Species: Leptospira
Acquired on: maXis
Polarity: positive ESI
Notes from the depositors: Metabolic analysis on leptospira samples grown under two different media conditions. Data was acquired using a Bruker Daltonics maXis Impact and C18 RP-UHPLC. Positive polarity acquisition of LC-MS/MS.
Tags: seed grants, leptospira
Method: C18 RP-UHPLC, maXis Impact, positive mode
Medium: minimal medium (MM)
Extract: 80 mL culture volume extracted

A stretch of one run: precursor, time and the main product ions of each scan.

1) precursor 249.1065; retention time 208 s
(249.107 4472)  (233.058 5161)  (227.094 5102)  (207.045 9999)  (189.036 3735)  (181.031 5410)  (163.020 8612)  (161.059 6620)  (145.011 3962)  (139.046 3825)

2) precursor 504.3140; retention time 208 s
(504.316 3659)  (460.261 1339)  (459.259 4245)  (415.234 743)  (221.131 931)  (193.057 748)  (177.105 4555)  (134.083 1100)  (133.080 9999)  (89.056 5869)

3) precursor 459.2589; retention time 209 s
(177.105 2214)  (134.084 696)  (133.080 8632)  (131.065 233)  (107.067 209)  (99.039 317)  (90.060 407)  (89.056 9999)  (87.041 766)

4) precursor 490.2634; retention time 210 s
(473.236 781)  (437.216 696)  (177.105 2396)  (175.089 1047)  (147.059 1651)  (133.080 6030)  (131.064 1505)  (103.034 9999)  (89.056 4372)  (87.040 1645)

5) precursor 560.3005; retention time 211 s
(543.275 5668)  (305.146 2075)  (261.122 1931)  (177.105 3166)  (155.064 5180)  (133.080 9999)  (111.039 3029)  (99.039 2759)  (89.056 6161)  (87.040 2423)

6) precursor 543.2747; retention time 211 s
(177.105 2690)  (173.074 1578)  (155.064 5585)  (133.080 9999)  (129.049 1481)  (125.054 2081)  (111.039 3884)  (99.039 3410)  (89.056 7621)  (87.040 3535)

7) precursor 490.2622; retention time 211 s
(437.217 1030)  (177.105 1432)  (175.090 1070)  (163.090 779)  (147.058 1910)  (133.080 5043)  (131.065 1209)  (103.034 9999)  (89.056 3408)  (87.040 1573)

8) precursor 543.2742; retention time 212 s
(541.235 4111)  (177.104 2274)  (155.064 5156)  (133.080 9999)  (129.049 1620)  (125.054 1918)  (111.039 3928)  (99.039 3425)  (89.055 8080)  (87.040 3960)

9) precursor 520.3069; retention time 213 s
(504.285 580)  (503.282 2092)  (221.129 842)  (178.108 447)  (177.104 4387)  (175.089 359)  (134.084 807)  (133.080 9999)  (89.055 5800)  (87.040 425)

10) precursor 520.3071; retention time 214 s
(504.285 377)  (503.282 1387)  (221.128 616)  (177.104 3488)  (134.083 842)  (133.080 9999)  (131.064 369)  (90.059 397)  (89.055 7509)  (87.040 567)

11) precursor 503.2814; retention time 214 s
(221.129 281)  (178.108 270)  (177.104 2751)  (134.083 781)  (133.080 9999)  (131.064 351)  (107.065 268)  (90.059 620)  (89.055 9379)  (87.040 777)

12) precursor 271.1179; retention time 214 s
(271.118 8290)  (251.069 9999)  (249.106 5078)  (233.059 5878)  (227.094 3589)  (207.044 9643)  (189.035 4253)  (181.030 3689)  (163.021 6987)  (161.058 5312)

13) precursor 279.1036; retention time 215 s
(249.030 4760)  (222.007 1988)  (207.005 2068)  (205.006 7792)  (178.992 5649)  (160.040 2317)  (147.032 9999)  (138.026 4314)  (134.968 1933)  (116.958 1837)

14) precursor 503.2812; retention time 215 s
(221.130 238)  (177.104 2219)  (134.082 884)  (133.080 8227)  (131.064 353)  (107.065 309)  (90.059 588)  (89.055 9999)  (87.040 970)

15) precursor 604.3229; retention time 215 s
(588.301 2203)  (587.298 6337)  (305.145 2536)  (261.121 2585)  (177.104 3921)  (155.063 4804)  (133.080 9999)  (111.039 2472)  (99.039 2113)  (89.055 4533)

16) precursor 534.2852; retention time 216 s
(517.261 1182)  (191.082 995)  (177.104 2832)  (175.090 1106)  (147.059 2080)  (133.080 6738)  (131.065 1330)  (103.034 9999)  (89.055 4460)  (87.040 1532)

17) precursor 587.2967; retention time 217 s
(587.296 1372)  (177.104 3056)  (173.073 1509)  (155.063 4917)  (133.080 9999)  (125.054 1653)  (111.039 2934)  (99.039 2751)  (89.055 6957)  (87.040 2810)

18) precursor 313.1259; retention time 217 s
(313.126 9999)  (291.114 5429)  (277.083 3078)  (269.102 3127)  (251.069 4482)  (233.059 2939)  (207.045 4421)  (163.020 2788)  (161.057 5400)  (139.046 3464)

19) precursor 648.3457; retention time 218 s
(648.347 2140)  (631.322 3127)  (217.097 1137)  (177.104 4165)  (173.073 2175)  (155.063 2514)  (133.080 9999)  (129.048 1400)  (99.039 1537)  (89.055 5351)

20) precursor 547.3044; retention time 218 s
(221.128 424)  (178.108 327)  (177.104 3220)  (175.089 337)  (134.083 791)  (133.080 9999)  (131.064 445)  (90.059 379)  (89.055 7538)  (87.040 671)

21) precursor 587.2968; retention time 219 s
(585.258 9999)  (293.130 1599)  (177.104 1121)  (155.063 1666)  (133.080 3921)  (125.054 609)  (111.039 1295)  (99.039 1009)  (89.055 2690)  (87.040 1198)

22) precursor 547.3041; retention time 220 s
(221.128 468)  (178.108 355)  (177.104 3139)  (175.089 363)  (134.083 828)  (133.080 9999)  (131.064 415)  (90.058 523)  (89.055 8393)  (87.039 909)

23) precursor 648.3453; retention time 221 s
(632.323 1902)  (631.320 5336)  (177.104 3652)  (173.073 1307)  (155.063 3996)  (133.079 9999)  (111.038 2035)  (99.039 1975)  (89.055 5746)  (87.040 1997)

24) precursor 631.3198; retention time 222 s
(631.319 1483)  (177.104 3508)  (173.073 1376)  (155.063 4387)  (133.080 9999)  (125.054 1276)  (111.038 2306)  (99.039 2093)  (89.055 6074)  (87.040 2281)

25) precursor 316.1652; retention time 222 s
(155.063 3276)  (133.080 4372)  (129.048 2920)  (125.053 2374)  (111.038 6972)  (99.039 8715)  (89.055 9999)  (87.039 8686)  (83.045 3281)  (69.030 4030)

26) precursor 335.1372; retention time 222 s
(335.137 9999)  (313.126 4118)  (291.114 1704)  (277.082 2014)  (251.068 3444)  (233.059 2237)  (207.044 3086)  (183.070 1516)  (163.021 1666)  (161.058 3488)

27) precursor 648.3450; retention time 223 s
(632.322 1772)  (631.319 5165)  (177.104 4001)  (173.072 1273)  (155.063 3921)  (133.079 9999)  (111.038 2130)  (99.039 1767)  (89.055 5615)  (87.040 1946)

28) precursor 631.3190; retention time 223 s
(629.279 9999)  (315.141 1236)  (177.103 1688)  (155.062 1892)  (133.079 5141)  (125.053 696)  (111.038 1122)  (99.039 1188)  (89.055 3481)  (87.040 1296)

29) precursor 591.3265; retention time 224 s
(221.127 526)  (178.107 338)  (177.104 3632)  (175.088 493)  (134.083 845)  (133.079 9999)  (131.064 523)  (90.058 389)  (89.055 7123)  (87.039 761)

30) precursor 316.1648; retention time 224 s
(293.129 4772)  (277.081 6267)  (251.068 9999)  (233.058 5906)  (207.044 7511)  (196.077 2705)  (189.034 2774)  (181.030 3525)  (163.020 4438)  (161.057 3913)
